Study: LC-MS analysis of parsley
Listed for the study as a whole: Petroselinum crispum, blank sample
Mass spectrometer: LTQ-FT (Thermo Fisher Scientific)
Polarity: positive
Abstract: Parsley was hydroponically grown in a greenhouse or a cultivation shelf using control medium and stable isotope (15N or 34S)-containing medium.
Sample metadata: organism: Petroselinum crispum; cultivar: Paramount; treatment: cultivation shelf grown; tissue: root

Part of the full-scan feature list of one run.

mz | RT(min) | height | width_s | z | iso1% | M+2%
220.0690 | 70.02 | 1.8e5 | 14 | - | - | -
110.0941 | 70.02 | 1.4e5 | 14 | - | - | -
137.6931 | 70.02 | 1.4e5 | 14 | - | - | -
366.5036 | 70.02 | 1.4e5 | 14 | - | - | -
219.9090 | 70.02 | 1.4e5 | 12 | - | - | -
546.4001 | 70.02 | 1.3e5 | 23 | - | - | -
554.1674 | 70.02 | 1.2e5 | 19 | - | - | -
110.1343 | 70.06 | 3.1e5 | 11 | - | - | -
391.2617 | 70.16 | 1.9e5 | 18 | 1 | 13 | -
1111.4901 | 70.20 | 1.3e5 | 11 | 1 | 59 | 15
562.2237 | 70.25 | 9.8e5 | 19 | 1 | 28 | 3
648.3327 | 70.37 | 8.2e5 | 17 | 1 | 35 | 6
577.2950 | 70.83 | 1.2e5 | 15 | 1 | 28 | 2
389.2434 | 71.04 | 2.8e5 | 19 | 1 | 22 | 1
625.2072 | 71.04 | 1.3e5 | 22 | 1 | 34 | 5
247.0601 | 71.16 | 3.9e5 | 21 | 1 | 12 | 1
493.2358 | 71.31 | 7.1e5 | 16 | 1 | 25 | 2
596.2631 | 71.31 | 1.7e5 | 39 | 1 | 25 | 3
591.3089 | 71.35 | 1.9e5 | 16 | 1 | 25 | 4
217.0494 | 71.50 | 5.2e5 | 27 | 1 | 10 | -
562.2577 | 71.69 | 3.2e5 | 17 | 1 | 29 | 2
389.2433 | 71.91 | 4.7e5 | 18 | 1 | 22 | 2
790.3810 | 72.29 | 2.7e5 | 20 | 1 | 48 | 10
387.1803 | 72.33 | 6.9e5 | 23 | 1 | 24 | 1
404.2070 | 72.33 | 3.3e5 | 23 | 1 | 22 | 1
608.2996 | 72.76 | 1.2e5 | 17 | 1 | 27 | 3
253.0854 | 73.08 | 1.0e7 | 26 | 1 | 14 | 1
505.1629 | 73.08 | 1.0e6 | 18 | 1 | 30 | 4
655.2997 | 73.17 | 1.3e5 | 16 | 1 | 39 | 6
403.2219 | 73.28 | 4.6e5 | 19 | 1 | 19 | 1
253.0857 | 73.42 | 2.3e6 | 12 | - | - | -
826.4284 | 73.46 | 2.7e5 | 16 | 1 | 48 | 8
364.1941 | 73.91 | 8.4e5 | 20 | 1 | 21 | 3
407.2539 | 74.03 | 8.9e5 | 20 | 1 | 22 | 2
939.3238 | 74.50 | 2.0e5 | 16 | 1 | 54 | 13
359.2328 | 74.67 | 1.4e6 | 20 | 1 | 23 | 2
717.4593 | 74.67 | 2.1e5 | 15 | 1 | 44 | 6
739.4417 | 74.67 | 1.9e5 | 20 | 1 | 45 | 6
755.4159 | 74.67 | 1.1e5 | 20 | 1 | 39 | 5
566.2534 | 74.95 | 4.2e5 | 23 | 1 | 26 | 3
317.1020 | 75.02 | 7.7e5 | 23 | 1 | 17 | 1
449.2172 | 75.06 | 5.7e5 | 23 | 1 | 25 | 2
431.2069 | 75.06 | 1.6e5 | 23 | 1 | 18 | 2
484.2548 | 75.10 | 1.8e5 | 20 | 1 | 22 | 2
287.0913 | 75.21 | 2.1e6 | 24 | 1 | 15 | 1
535.1962 | 75.39 | 6.7e5 | 16 | 1 | 32 | 4
391.2592 | 75.39 | 3.9e5 | 18 | 1 | 22 | 1
517.1857 | 75.39 | 3.8e5 | 18 | 1 | 28 | 3
746.2814 | 75.39 | 2.2e5 | 18 | 1 | 42 | 6
939.3246 | 75.63 | 1.7e5 | 18 | 1 | 56 | 13
696.4183 | 75.76 | 1.4e5 | 19 | 1 | 35 | 4
679.3915 | 75.81 | 2.1e5 | 19 | 1 | 36 | 5
452.2289 | 76.15 | 6.3e5 | 23 | 1 | 24 | 1
417.1908 | 76.19 | 2.7e6 | 23 | 1 | 26 | 3
435.2019 | 76.19 | 1.3e6 | 23 | 1 | 24 | 2
399.1812 | 76.19 | 2.8e5 | 18 | 1 | 22 | 1
886.4263 | 76.19 | 2.6e5 | 18 | 1 | 48 | 6
833.3787 | 76.19 | 1.8e5 | 16 | 1 | 41 | 5
458.2188 | 76.19 | 1.5e5 | 23 | 1 | 19 | 1
939.3276 | 76.23 | 1.9e5 | 18 | 1 | 53 | 10
700.3658 | 76.23 | 1.9e5 | 18 | 1 | 36 | 3
715.2774 | 76.30 | 2.4e5 | 19 | 1 | 39 | 6
591.2240 | 76.34 | 3.1e5 | 19 | 1 | 32 | 4
373.1286 | 76.85 | 3.2e5 | 18 | 1 | 20 | 1
490.2080 | 76.85 | 2.9e5 | 21 | 1 | 25 | 2
407.2545 | 76.94 | 2.5e5 | 23 | 1 | 23 | 1
478.2926 | 78.07 | 2.6e6 | 20 | 1 | 26 | 4
627.2233 | 78.16 | 1.8e6 | 20 | 1 | 39 | 9
359.2334 | 78.24 | 5.5e5 | 22 | 1 | 21 | 1
417.1918 | 78.32 | 1.2e5 | 18 | 1 | 20 | -
937.3086 | 78.45 | 1.4e5 | 18 | 1 | 53 | 11
403.2225 | 78.84 | 1.2e6 | 20 | 1 | 23 | 2
467.2756 | 78.96 | 1.3e5 | 44 | 1 | 21 | 2
478.2920 | 79.39 | 2.4e6 | 23 | 1 | 26 | 4
421.2700 | 80.44 | 1.7e5 | 21 | 1 | 23 | 1
520.3385 | 81.14 | 4.8e6 | 27 | 1 | 25 | 4
1039.6848 | 81.14 | 1.3e5 | 17 | 1 | 54 | 9
482.3251 | 81.81 | 1.2e5 | 26 | 1 | 22 | 1
939.3223 | 82.25 | 1.9e5 | 20 | 1 | 55 | 14
203.0339 | 82.41 | 1.4e5 | 11 | 1 | 7 | -
271.0964 | 82.48 | 5.2e5 | 25 | 1 | 14 | 1
203.0338 | 82.48 | 1.3e5 | 9 | 1 | 8 | -
583.3816 | 82.65 | 1.9e5 | 12 | 1 | 31 | 4
223.0966 | 82.72 | 2.7e5 | 32 | 1 | 9 | -
520.3257 | 82.72 | 2.4e5 | 25 | 1 | 34 | 4
520.3379 | 82.75 | 1.0e7 | 23 | 1 | 29 | 4
373.2484 | 82.75 | 2.0e6 | 18 | 1 | 21 | 2
832.6254 | 82.75 | 1.2e5 | 27 | 1 | 41 | -
301.1799 | 83.08 | 3.8e5 | 18 | 1 | 18 | 1
241.1589 | 83.08 | 1.3e5 | 18 | 1 | 12 | -
454.2926 | 83.48 | 1.4e6 | 25 | 1 | 24 | 3
329.2227 | 83.56 | 1.4e5 | 23 | 1 | 17 | -
522.2828 | 84.13 | 5.7e5 | 35 | 1 | 26 | 3
345.2537 | 84.53 | 9.7e5 | 23 | 1 | 23 | 2
689.5014 | 84.53 | 1.5e5 | 18 | 1 | 42 | 6
343.2375 | 85.10 | 6.7e6 | 23 | 1 | 20 | 2
685.4693 | 85.14 | 2.9e6 | 18 | 1 | 46 | 11
451.2838 | 85.55 | 3.7e5 | 16 | 1 | 28 | 2
301.1067 | 85.92 | 1.7e6 | 27 | 1 | 17 | 1
233.0443 | 85.92 | 7.2e5 | 13 | 1 | 9 | -
628.1663 | 85.96 | 1.3e5 | 16 | 2 | 74 | -
601.2069 | 85.96 | 1.2e5 | 18 | 1 | 26 | 3
233.0444 | 86.00 | 6.6e5 | 9 | 1 | 10 | 1
203.0340 | 86.65 | 2.6e5 | 7 | 1 | 8 | -
284.2013 | 86.84 | 9.4e5 | 11 | - | - | -
271.0969 | 86.93 | 2.5e6 | 23 | 1 | 14 | 1
641.4221 | 86.93 | 1.7e5 | 25 | - | - | -
203.0342 | 86.95 | 1.4e6 | 17 | 1 | 8 | -
601.3984 | 86.95 | 2.4e5 | 27 | - | - | -
470.3439 | 86.95 | 1.7e5 | 29 | - | - | -
1230.8691 | 86.95 | 1.3e5 | 20 | 1 | 46 | -
673.4931 | 86.95 | 1.1e5 | 25 | - | - | -
544.3804 | 86.98 | 1.9e6 | 29 | - | - | -
755.4347 | 86.98 | 5.7e5 | 16 | 1 | 37 | 8
751.5324 | 86.98 | 2.6e5 | 24 | 1 | 20 | -
520.3810 | 86.98 | 2.5e5 | 20 | 1 | 28 | -
543.3649 | 86.98 | 2.4e5 | 24 | - | - | -
815.5451 | 86.98 | 2.2e5 | 22 | 1 | 49 | 15
567.3974 | 86.98 | 1.8e5 | 27 | - | - | -
788.5572 | 86.98 | 1.5e5 | 25 | 1 | 25 | -
992.6996 | 86.98 | 1.2e5 | 20 | 1 | 69 | 32
640.4184 | 87.01 | 4.8e5 | 25 | - | - | -
573.3755 | 87.01 | 4.4e5 | 25 | 1 | 34 | 6
357.2224 | 87.01 | 4.1e5 | 16 | - | - | -
1211.8538 | 87.01 | 3.8e5 | 19 | 1 | 87 | 29
1028.7205 | 87.01 | 3.2e5 | 22 | 1 | 72 | 22
823.5503 | 87.01 | 3.2e5 | 24 | 1 | 59 | 17
762.5497 | 87.01 | 3.1e5 | 22 | 1 | 34 | 10
325.2285 | 87.01 | 1.3e5 | 29 | 1 | 20 | -
727.5089 | 87.03 | 1.8e7 | 24 | 1 | 53 | 15
485.3423 | 87.03 | 7.4e6 | 29 | 1 | 36 | 5
969.6796 | 87.03 | 6.7e6 | 24 | 1 | 74 | 25
709.5002 | 87.03 | 4.6e6 | 25 | 1 | 53 | 11
987.6912 | 87.03 | 3.0e6 | 22 | 1 | 74 | 19
526.3697 | 87.03 | 2.0e6 | 29 | 1 | 36 | -
951.6709 | 87.03 | 1.7e6 | 22 | 1 | 70 | -
841.5599 | 87.03 | 1.7e6 | 22 | 1 | 61 | 11
467.3323 | 87.03 | 1.6e6 | 29 | 1 | 30 | 3
284.2016 | 87.03 | 1.5e6 | 11 | 1 | 15 | 1
1010.7079 | 87.03 | 9.1e5 | 19 | 1 | 64 | 14
617.4019 | 87.03 | 8.7e5 | 25 | 1 | 32 | -
913.6563 | 87.03 | 5.8e5 | 22 | 1 | 55 | -
712.5129 | 87.03 | 4.9e5 | 22 | 1 | 29 | 6
225.1644 | 87.03 | 1.6e5 | 25 | 1 | 19 | -
1229.8658 | 87.03 | 1.6e5 | 19 | - | - | -
745.5221 | 87.06 | 4.7e6 | 25 | 1 | 54 | 12
768.5380 | 87.06 | 4.6e6 | 25 | 1 | 57 | 14
599.3903 | 87.06 | 3.5e6 | 25 | 1 | 45 | -
503.3536 | 87.06 | 1.8e6 | 29 | 1 | 32 | -
786.5493 | 87.06 | 1.7e6 | 25 | 1 | 54 | -
671.4851 | 87.06 | 1.6e6 | 25 | 1 | 44 | -
581.3804 | 87.06 | 8.2e5 | 25 | 1 | 32 | 7
750.5288 | 87.06 | 6.4e5 | 24 | - | - | -
859.5715 | 87.06 | 4.5e5 | 22 | 1 | 47 | 12
508.3598 | 87.06 | 3.6e5 | 29 | 1 | 26 | 5
429.3170 | 87.06 | 1.4e5 | 26 | - | - | -
931.6679 | 87.06 | 1.3e5 | 22 | - | - | -
545.3844 | 87.08 | 6.4e5 | 31 | - | - | -
357.2226 | 87.08 | 4.5e5 | 13 | 1 | 18 | -
727.4832 | 87.08 | 4.1e5 | 27 | 1 | 47 | 13
653.4754 | 87.08 | 2.5e5 | 25 | 1 | 48 | 10
398.2495 | 87.08 | 2.1e5 | 27 | - | - | -
266.1912 | 87.08 | 1.9e5 | 25 | 1 | 19 | -
953.6792 | 87.11 | 2.7e5 | 24 | - | - | -
689.4973 | 87.11 | 1.8e5 | 27 | - | - | -
763.5343 | 87.13 | 1.3e5 | 27 | 1 | 43 | 11
374.2342 | 87.13 | 1.2e5 | 16 | 1 | 20 | -
379.2127 | 87.21 | 7.3e5 | 18 | 1 | 14 | -
396.2392 | 87.24 | 9.2e5 | 18 | 1 | 18 | -
401.1952 | 87.24 | 2.1e5 | 18 | 1 | 16 | -
621.3818 | 87.27 | 4.2e5 | 15 | 1 | 32 | 3
417.1692 | 87.27 | 2.1e5 | 17 | 1 | 13 | -
410.2552 | 87.30 | 3.0e5 | 16 | 1 | 18 | -
468.2606 | 87.37 | 2.0e5 | 17 | 1 | 19 | -
433.2229 | 87.41 | 4.1e5 | 22 | 1 | 23 | 2
457.1635 | 87.84 | 2.1e5 | 30 | 1 | 17 | 3
643.3650 | 87.84 | 1.8e5 | 19 | 1 | 37 | 4
401.1958 | 87.87 | 2.1e6 | 21 | 1 | 25 | 2
419.2068 | 87.87 | 1.6e6 | 21 | 1 | 25 | 2
436.2335 | 87.87 | 9.2e5 | 25 | 1 | 24 | 1
854.4358 | 87.87 | 2.4e5 | 21 | 1 | 49 | 6
441.1895 | 87.87 | 1.6e5 | 25 | 1 | 18 | -
503.2767 | 87.87 | 1.5e5 | 21 | 1 | 22 | 2
277.1440 | 88.73 | 1.2e5 | 22 | 1 | 10 | -
496.3392 | 88.77 | 2.8e6 | 37 | 1 | 26 | 4
991.6779 | 88.81 | 1.4e5 | 24 | 1 | 47 | 7
522.3563 | 89.62 | 3.0e5 | 37 | 1 | 28 | 2
372.2174 | 89.88 | 2.4e5 | 22 | 1 | 22 | 1
193.0859 | 90.47 | 1.9e5 | 23 | 1 | 8 | -
824.4175 | 91.14 | 3.4e5 | 21 | 1 | 47 | 10
522.3567 | 92.27 | 2.3e5 | 56 | 1 | 27 | -
674.5200 | 92.54 | 1.2e5 | 18 | 1 | 42 | 5
429.1319 | 93.42 | 1.3e5 | 21 | 1 | 18 | 4
326.2116 | 94.84 | 7.9e5 | 23 | 1 | 21 | 1
391.2641 | 95.05 | 1.4e5 | 20 | 1 | 27 | 2
285.1853 | 95.56 | 2.4e5 | 20 | 1 | 19 | 1
326.2121 | 96.39 | 1.4e5 | 23 | - | - | -
808.4240 | 97.17 | 2.0e5 | 23 | 1 | 45 | 4
555.4214 | 97.17 | 1.9e5 | 15 | 1 | 38 | 4
328.2278 | 97.33 | 1.9e5 | 22 | 1 | 16 | 1
